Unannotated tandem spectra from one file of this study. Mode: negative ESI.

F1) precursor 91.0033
    (91.003 999)

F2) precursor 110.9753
    (106.956 233)
    (104.960 999)
    (102.969 555)
    (86.977 616)
    (70.998 371)

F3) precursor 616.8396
    (434.871 64)
    (418.895 112)
    (305.914 31)
    (304.914 382)
    (296.883 26)
    (294.885 68)
    (288.937 471)
    (280.906 54)
    (278.908 107)
    (272.959 270)
    (262.930 75)
    (226.966 112)
    (175.959 52)
    (174.956 999)
    (166.924 42)
    (164.928 188)
    (158.979 617)
    (150.948 54)
    (148.949 145)
    (146.960 122)
    (130.966 512)
    (120.937 48)
    (118.966 33)
    (114.988 566)
    (104.959 52)
    (102.969 43)
    (86.976 81)
    (70.998 45)

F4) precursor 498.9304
    (219.026 894)
    (218.030 999)
    (217.036 455)
    (183.010 472)
    (131.012 800)
    (112.987 568)

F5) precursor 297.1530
    (297.152 999)
    (218.030 775)
    (183.011 436)

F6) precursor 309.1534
    (309.152 999)

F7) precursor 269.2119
    (269.212 351)
    (257.213 588)
    (219.027 999)
    (217.033 497)

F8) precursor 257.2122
    (257.212 269)
    (218.030 999)
    (130.018 232)

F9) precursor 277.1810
    (277.180 806)
    (233.191 197)
    (131.014 999)
    (130.017 571)

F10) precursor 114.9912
    (114.988 999)
    (112.985 241)
    (104.958 127)
    (102.970 90)
    (86.994 35)
    (86.977 172)
    (70.998 100)

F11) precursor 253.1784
    (253.178 29)
    (229.181 43)
    (185.191 402)
    (183.175 999)
    (183.011 24)
    (181.160 51)
    (96.960 21)

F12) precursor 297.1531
    (297.153 45)
    (257.176 55)
    (185.191 351)
    (183.175 999)
    (183.011 24)

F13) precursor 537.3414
    (521.224 144)
    (479.215 25)
    (397.172 191)
    (393.371 33)
    (297.153 45)
    (278.135 114)
    (265.147 39)
    (257.176 55)
    (253.178 29)
    (229.181 43)
    (185.191 402)
    (183.175 999)
    (183.011 24)
    (181.160 51)
    (96.960 21)

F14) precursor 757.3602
    (757.359 47)
    (585.237 31)
    (545.184 398)
    (521.224 181)
    (479.187 26)
    (433.182 60)
    (413.177 174)
    (397.172 158)
    (329.155 69)
    (297.154 72)
    (278.134 78)
    (265.147 39)
    (257.177 88)
    (253.178 37)
    (229.181 54)
    (218.031 48)
    (185.191 489)
    (183.175 999)
    (183.012 39)
    (181.160 50)

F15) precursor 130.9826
    (122.936 26)
    (120.937 145)
    (118.966 98)
    (114.988 999)
    (112.985 241)
    (106.957 29)
    (104.958 127)
    (102.970 90)
    (86.994 35)
    (86.977 172)
    (70.998 100)

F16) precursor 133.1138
    (127.077 23)
    (122.069 82)
    (121.066 999)

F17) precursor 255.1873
    (249.150 66)
    (127.077 23)
    (122.069 82)
    (121.066 999)

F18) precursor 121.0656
    (121.066 999)

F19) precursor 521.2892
    (521.288 36)
    (249.150 80)
    (127.076 24)
    (122.069 83)
    (121.066 999)

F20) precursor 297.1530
    (297.155 999)
    (218.030 470)
    (183.175 551)
    (183.010 588)

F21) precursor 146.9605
    (146.960 299)
    (136.928 54)
    (130.966 999)
    (120.937 149)
    (118.966 100)
    (116.986 119)
    (114.988 779)
    (112.985 247)
    (102.970 93)
    (86.994 36)
    (86.977 176)
    (70.998 103)

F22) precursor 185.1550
    (183.014 610)
    (131.015 999)

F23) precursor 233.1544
    (233.155 999)
    (219.029 687)
    (183.174 510)

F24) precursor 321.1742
    (321.173 352)
    (313.169 150)
    (185.010 46)
    (183.012 999)
    (112.985 90)
    (80.965 257)

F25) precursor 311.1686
    (311.168 999)
    (183.012 435)

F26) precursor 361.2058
    (321.173 57)
    (311.168 999)
    (219.027 52)
    (184.016 60)
    (183.012 435)
    (130.017 20)

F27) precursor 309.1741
    (130.016 999)

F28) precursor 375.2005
    (375.199 999)
    (217.032 38)
    (183.176 184)

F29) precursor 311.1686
    (311.168 999)
    (184.018 158)
    (182.047 28)

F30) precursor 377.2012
    (325.186 999)
    (112.984 680)

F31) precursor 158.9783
    (158.978 999)
    (150.947 98)
    (148.949 184)
    (146.960 225)
    (136.928 41)
    (130.966 752)
    (120.937 112)
    (118.966 75)
    (114.988 771)
    (112.985 186)
    (102.970 70)
    (86.994 27)
    (86.977 133)
    (70.998 77)

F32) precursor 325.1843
    (325.185 999)
    (183.012 407)
    (159.012 9)

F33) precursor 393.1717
    (325.185 999)
    (218.031 51)
    (183.012 449)
    (131.013 39)

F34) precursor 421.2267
    (311.170 289)
    (219.026 902)
    (218.030 999)
    (131.013 840)

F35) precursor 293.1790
    (293.179 658)
    (219.028 242)
    (183.012 999)
    (96.959 423)

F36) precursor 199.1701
    (199.170 999)

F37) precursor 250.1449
    (219.027 497)
    (217.035 110)
    (199.171 999)
    (112.987 259)

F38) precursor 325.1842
    (325.185 999)
    (183.013 287)

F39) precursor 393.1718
    (325.185 999)
    (218.032 90)
    (183.013 356)

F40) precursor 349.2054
    (217.035 340)
    (112.986 999)

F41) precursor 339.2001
    (339.200 171)
    (325.183 26)
    (313.217 999)
    (311.202 286)
    (245.155 343)
    (230.128 21)
    (229.124 22)
    (218.031 38)
    (183.011 68)
    (179.108 225)
    (173.096 76)
    (158.073 21)
    (137.096 45)
    (107.050 124)

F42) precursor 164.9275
    (164.928 300)
    (158.978 999)
    (150.947 98)
    (148.949 184)
    (146.960 225)
    (136.928 41)
    (130.966 752)
    (122.936 20)
    (120.937 112)
    (118.966 75)
    (114.988 771)
    (112.985 186)
    (106.957 23)
    (104.958 98)
    (102.970 70)
    (86.994 27)
    (86.977 133)
    (70.998 77)

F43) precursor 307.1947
    (183.012 999)
    (130.016 247)
    (96.959 260)

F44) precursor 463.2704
    (337.207 479)
    (159.010 318)
    (158.009 278)
    (131.013 999)
    (112.986 869)
    (96.959 291)

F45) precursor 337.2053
    (337.205 334)
    (325.185 506)
    (262.038 239)
    (219.027 650)
    (217.033 154)
    (159.011 215)
    (158.008 181)
    (131.014 999)
    (112.986 810)

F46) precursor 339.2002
    (339.201 999)
    (325.185 122)
    (183.013 367)

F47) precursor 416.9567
    (339.201 999)
    (218.033 193)
    (183.013 367)
    (159.012 40)

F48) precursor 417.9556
    (339.201 999)
    (218.033 193)
    (183.013 475)
    (159.012 40)

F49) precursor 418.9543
    (339.201 999)
    (218.033 193)
    (183.013 475)
    (159.012 40)

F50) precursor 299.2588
    (217.033 999)

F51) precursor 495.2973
    (311.163 124)
    (262.038 162)
    (219.027 999)
    (218.032 948)
    (183.009 415)
    (131.014 999)
    (130.016 674)
    (112.985 680)
